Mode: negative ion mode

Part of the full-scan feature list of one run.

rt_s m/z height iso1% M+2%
482 122.893 8.5e0 - -
483 118.932 9.4e0 - -
485 183.011 1.5e1 - -
485 157.857 4.1e0 - -
485 117.927 1.7e1 - -
485 103.919 1.5e1 - -
485 123.907 5.1e0 - -
486 129.861 5.1e0 - -
486 160.843 1.2e1 - -
486 517.095 1.0e1 - -
486 305.087 3.0e0 - -
487 173.870 8.1e0 - -
487 127.869 2.0e1 - -
487 162.983 1.2e1 - -
487 125.926 8.1e0 - -
488 183.017 1.5e1 - -
488 165.908 6.1e0 - -
488 180.864 9.1e0 - -
489 205.838 5.1e0 - -
489 103.923 1.5e1 - -
489 134.890 1.4e1 - -
489 118.992 9.1e0 - -
490 229.006 6.1e0 - -
490 198.857 5.1e0 - -
490 125.928 1.5e1 - -
490 178.970 1.0e1 - -
491 115.918 3.4e1 - -
491 125.873 2.9e1 - -
491 102.946 2.4e1 - -
491 129.867 8.1e0 - -
491 172.827 7.7e0 - -
492 145.933 9.3e0 - -
492 218.855 6.8e0 - -
492 122.893 6.1e0 - -
492 173.868 1.2e1 - -
493 123.926 3.0e0 - -
493 143.980 4.1e0 - -
493 210.952 4.1e0 - -
494 101.932 7.7e0 - -
494 1734.562 2.0e0 - -
494 477.145 2.0e0 - -
494 534.091 9.1e0 - -
494 151.875 4.2e0 - -
495 176.853 5.3e0 - -
496 134.895 1.7e1 - -
496 123.904 4.7e0 - -
496 125.875 2.6e1 - -
496 183.013 1.9e1 - -
496 134.985 1.0e1 - -
496 1184.253 2.0e0 - -
497 145.928 1.1e1 - -
497 159.866 8.0e0 - -
498 136.898 8.1e0 - -
498 117.929 2.0e1 - -
498 153.876 9.1e0 - -
498 176.911 2.0e0 - -
499 146.936 1.4e1 - -
499 118.989 9.1e0 - -
499 127.943 5.1e0 - -
499 101.946 4.3e0 - -
499 135.903 8.0e0 - -
500 187.843 7.1e0 - -
500 200.855 4.1e0 - -
500 125.926 1.7e1 - -
500 134.889 1.6e1 - -
500 160.840 1.3e1 - -
500 179.839 7.1e0 - -
500 1619.069 2.0e0 - -
501 178.983 7.1e0 - -
501 135.894 1.0e1 - -
501 123.876 3.6e0 - -
502 197.806 1.1e1 - -
502 171.913 3.0e0 - -
503 146.936 1.7e1 - -
504 103.918 1.8e1 - -
504 206.972 1.7e1 - -
504 171.138 2.0e0 - -
505 170.860 4.8e0 - -
505 147.893 3.0e0 - -
505 127.871 2.8e1 - -
505 215.870 7.1e0 - -
505 126.875 3.0e0 - -
505 617.670 3.0e0 - -
505 251.845 2.0e0 - -
505 152.905 2.0e0 - -
506 267.810 5.1e0 - -
506 229.890 2.0e0 - -
506 162.843 1.3e1 - -
506 197.803 1.0e1 - -
507 100.931 2.2e1 - -
507 206.965 1.3e1 - -
508 134.892 1.8e1 - -
508 155.873 5.1e0 - -
508 197.853 4.9e0 - -
508 160.840 1.7e1 - -
509 125.873 3.5e1 - -
509 134.986 9.1e0 - -
509 125.932 9.1e0 - -
509 122.893 8.1e0 - -
510 136.902 8.1e0 - -
510 101.921 4.1e0 - -
510 173.910 3.0e0 - -
510 223.033 3.0e0 - -
510 1804.274 2.0e0 - -
510 244.868 2.0e0 - -
510 174.839 7.6e0 - -
510 113.939 2.0e0 - -
511 164.839 5.1e0 - -
511 165.895 5.1e0 - -
511 176.833 4.7e0 - -
511 1370.125 2.0e0 - -
511 178.975 1.5e1 - -
511 159.862 1.3e1 - -
511 135.904 6.9e0 - -
511 219.863 5.1e0 - -
511 170.868 4.1e0 - -
512 112.983 5.1e0 - -
512 216.856 8.1e0 - -
512 186.843 4.1e0 - -
512 379.791 3.2e0 - -
513 206.811 3.0e0 - -
513 125.926 1.3e1 - -
513 143.863 1.3e1 - -
513 134.981 9.7e0 - -
513 290.799 5.1e0 - -
513 141.866 4.1e0 - -
514 605.098 4.1e0 - -
514 871.447 3.0e0 - -
514 517.122 2.0e0 - -
514 150.918 2.0e0 - -
514 114.935 9.1e0 - -
514 173.910 3.0e0 - -
514 1993.885 2.0e0 - -
515 162.979 1.2e1 - -
515 344.704 3.0e0 - -
515 127.873 2.2e1 - -
515 119.915 5.1e0 - -
516 138.006 3.0e0 - -
516 555.691 2.0e0 - -
517 115.921 3.2e1 - -
517 101.938 1.3e1 - -
517 144.924 1.2e1 - -
517 118.014 2.0e0 - -
517 112.987 5.1e0 - -
518 103.918 1.3e1 - -
518 104.927 7.1e0 - -
518 150.908 5.1e0 - -
518 172.821 4.1e0 - -
518 498.655 4.1e0 - -
518 219.869 3.0e0 - -
518 124.889 3.0e0 - -
519 157.862 5.1e0 - -
519 118.996 5.1e0 - -
519 160.843 2.0e1 - -
519 146.892 4.1e0 - -
519 165.834 3.0e0 - -
520 146.939 1.7e1 - -
520 290.794 3.0e0 - -
520 145.934 1.2e1 - -
520 123.905 8.1e0 - -
520 186.855 2.0e0 - -
520 950.399 2.0e0 - -
521 162.839 1.5e1 - -
521 170.832 1.3e1 - -
521 178.978 1.2e1 - -
521 151.926 4.1e0 - -
521 187.841 4.1e0 - -
521 136.896 6.0e0 - -
521 311.168 3.0e0 - -
522 100.933 2.2e1 - -
522 125.923 1.3e1 - -
522 118.992 8.1e0 - -
522 165.896 5.9e0 - -
522 143.980 5.2e0 - -
523 125.927 1.3e1 - -
523 163.842 5.4e0 - -
523 102.946 2.7e1 - -
523 405.265 1.0e1 - -
524 127.867 2.1e1 - -
524 318.966 5.1e0 - -
524 191.847 2.0e0 - -
524 160.902 3.0e0 - -
525 134.985 1.4e1 - -
525 145.928 1.2e1 - -
525 325.180 2.0e0 - -
526 100.930 2.3e1 - -
526 235.920 4.1e0 - -
526 165.848 3.0e0 - -
526 183.018 9.1e0 - -
526 138.018 2.0e0 - -
526 137.887 2.0e0 - -
527 162.838 1.5e1 - -
527 195.807 1.0e1 - -
527 122.892 1.0e1 - -
527 180.893 5.8e0 - -
527 179.836 5.1e0 - -
527 207.834 1.6e1 - -
527 141.866 1.2e1 - -
527 206.833 6.1e0 - -
527 589.358 2.0e0 - -
528 146.935 1.3e1 - -
528 429.789 3.0e0 - -
528 144.920 1.1e1 - -
528 500.781 2.0e0 - -
528 874.426 2.0e0 - -
529 162.980 1.9e1 - -
529 112.985 8.1e0 - -
529 893.425 2.0e0 - -
529 834.506 2.0e0 - -
530 187.980 8.1e0 - -
530 126.872 3.0e0 - -
530 100.932 2.2e1 - -
530 228.802 3.0e0 - -
530 787.506 2.0e0 - -
531 199.844 5.2e0 - -
531 132.869 4.1e0 - -
531 128.870 3.0e0 - -
531 218.864 8.8e0 - -
531 162.926 3.0e0 - -
531 649.124 2.0e0 - -
532 160.839 1.2e1 - -
532 163.867 8.1e0 - -
532 125.933 8.4e0 - -
532 221.842 3.0e0 - -
533 206.973 1.9e1 - -
533 145.929 1.6e1 - -
533 178.973 1.1e1 - -
534 100.931 1.7e1 - -
534 162.837 1.3e1 - -
534 186.841 4.1e0 - -
535 159.871 1.3e1 - -
535 173.873 1.0e1 - -
535 151.878 9.1e0 - -
535 119.916 6.1e0 - -
535 190.925 6.1e0 - -
535 153.873 8.1e0 - -
536 178.977 9.1e0 - -
536 101.941 5.9e0 - -
536 155.859 4.1e0 - -
536 101.934 8.1e0 - -
536 556.020 6.3e0 - -
537 125.874 2.9e1 - -
537 134.894 1.8e1 - -
537 501.129 1.0e1 - -
537 512.074 6.3e0 - -
538 141.863 1.0e1 - -
538 521.051 6.1e0 - -
539 144.922 1.4e1 - -
539 648.322 5.1e0 - -
539 199.848 1.0e1 - -
540 405.270 9.1e0 - -
541 205.836 8.1e0 - -
542 172.833 1.1e1 - -
542 142.905 4.1e0 - -
542 170.832 2.0e1 - -
542 135.902 8.8e0 - -
543 206.970 1.8e1 - -
543 162.840 1.5e1 - -
543 118.990 1.0e1 - -
543 178.972 8.1e0 - -
543 112.983 7.1e0 - -
544 531.084 2.8e1 - -
544 236.099 2.9e1 - -
544 221.149 1.8e1 - -
544 141.870 9.1e0 - -
545 125.927 1.6e1 - -
545 173.866 1.2e1 - -
545 187.842 9.1e0 - -
546 103.923 1.4e1 - -
546 118.930 1.1e1 - -
546 216.861 9.1e0 - -
546 206.976 2.1e1 - -
546 173.895 5.5e0 - -
547 135.899 9.1e0 - -
547 293.180 1.5e1 - -
547 501.120 1.0e1 - -
547 144.923 9.1e0 - -
547 163.863 6.6e0 - -
547 675.977 4.1e0 - -
548 117.926 2.1e1 - -
548 197.806 1.6e1 - -
548 164.840 8.1e0 - -
549 145.929 1.4e1 - -
549 532.085 6.1e0 - -
549 207.836 9.0e0 - -
550 114.930 1.4e1 - -
550 103.919 1.3e1 - -
550 678.024 4.1e0 - -
551 144.923 1.2e1 - -
551 215.866 8.1e0 - -
552 205.839 9.1e0 - -
552 183.007 9.1e0 - -
553 172.873 7.1e0 - -
554 127.944 4.1e0 - -
555 137.005 2.9e1 - -
555 206.966 1.8e1 - -
555 531.080 2.3e1 - -
555 112.985 8.1e0 - -
556 103.921 1.3e1 - -
556 405.258 1.3e1 - -
556 123.901 7.1e0 - -
556 188.847 7.1e0 - -
557 127.871 2.4e1 - -
557 160.841 1.5e1 - -
557 172.868 7.1e0 - -
557 123.906 4.1e0 - -
558 162.838 1.5e1 - -
558 236.101 1.5e1 - -
558 205.840 9.1e0 - -
558 112.978 9.0e0 - -
558 123.896 7.1e0 - -
559 339.183 1.2e1 - -
559 216.863 4.1e0 - -
560 236.105 2.0e1 - -
560 168.835 1.1e1 - -
561 125.872 3.1e1 - -
561 128.927 9.1e0 - -
561 134.892 2.0e1 - -
561 405.270 1.4e1 - -
562 531.075 1.8e1 - -
562 136.888 1.3e1 - -
563 117.925 2.0e1 - -
563 173.869 1.8e1 - -
563 125.926 1.8e1 - -
563 145.926 1.2e1 - -
563 144.919 1.2e1 - -
563 119.907 4.1e0 - -
563 103.917 1.7e1 - -
563 118.990 1.0e1 - -
563 186.841 4.1e0 - -
564 170.831 1.5e1 - -
564 145.930 1.3e1 - -
564 160.909 7.1e0 - -
565 137.891 2.0e0 - -
566 125.875 3.4e1 - -
566 113.925 3.0e0 - -
566 207.832 1.1e1 - -
566 133.907 4.1e0 - -
566 774.560 2.0e0 - -
567 206.970 1.8e1 - -
567 162.835 1.7e1 - -
567 190.930 6.1e0 - -
568 160.843 2.1e1 - -
568 218.863 1.1e1 - -
568 195.814 1.0e1 - -
568 344.864 8.1e0 - -
568 100.931 3.1e1 - -
568 170.834 1.3e1 - -
568 168.989 1.1e1 - -
569 141.870 1.0e1 - -
569 123.901 4.1e0 - -
569 168.982 1.2e1 - -
569 368.741 5.1e0 - -
570 162.982 1.2e1 - -
570 161.873 1.2e1 - -
570 405.257 1.0e1 - -
570 135.902 8.7e0 - -
570 200.855 7.8e0 - -
570 314.737 3.0e0 - -
571 117.927 2.3e1 - -
571 197.807 1.8e1 - -
571 118.997 8.2e0 - -
571 187.977 7.9e0 - -
571 178.839 7.1e0 - -
571 180.852 7.1e0 - -
571 151.871 1.0e1 - -
571 141.864 9.1e0 - -
572 134.994 8.7e0 - -
572 162.975 1.5e1 - -
572 126.881 7.1e0 - -
574 205.836 1.3e1 - -
574 178.864 6.8e0 - -
575 103.916 1.1e1 - -
576 160.843 2.0e1 - -
576 174.868 8.1e0 - -
576 218.873 4.1e0 - -
577 123.895 7.0e0 - -
577 187.972 5.1e0 - -
577 168.838 9.1e0 - -
577 143.857 5.6e0 - -
577 110.946 2.0e0 - -
577 629.630 2.0e0 - -
578 151.876 9.1e0 - -
578 1900.790 2.0e0 - -
578 114.932 1.3e1 - -
578 183.012 1.2e1 - -
578 262.852 7.1e0 - -
578 148.903 3.0e0 - -
579 100.929 2.6e1 - -
579 163.859 1.0e1 - -
580 129.927 3.1e0 - -
580 128.874 3.0e0 - -
580 206.971 1.6e1 - -
580 187.852 1.1e1 - -
580 157.861 8.2e0 - -
581 122.894 6.7e0 - -
581 730.481 2.0e0 - -
581 117.931 1.7e1 - -
581 183.016 9.1e0 - -
581 165.841 5.1e0 - -
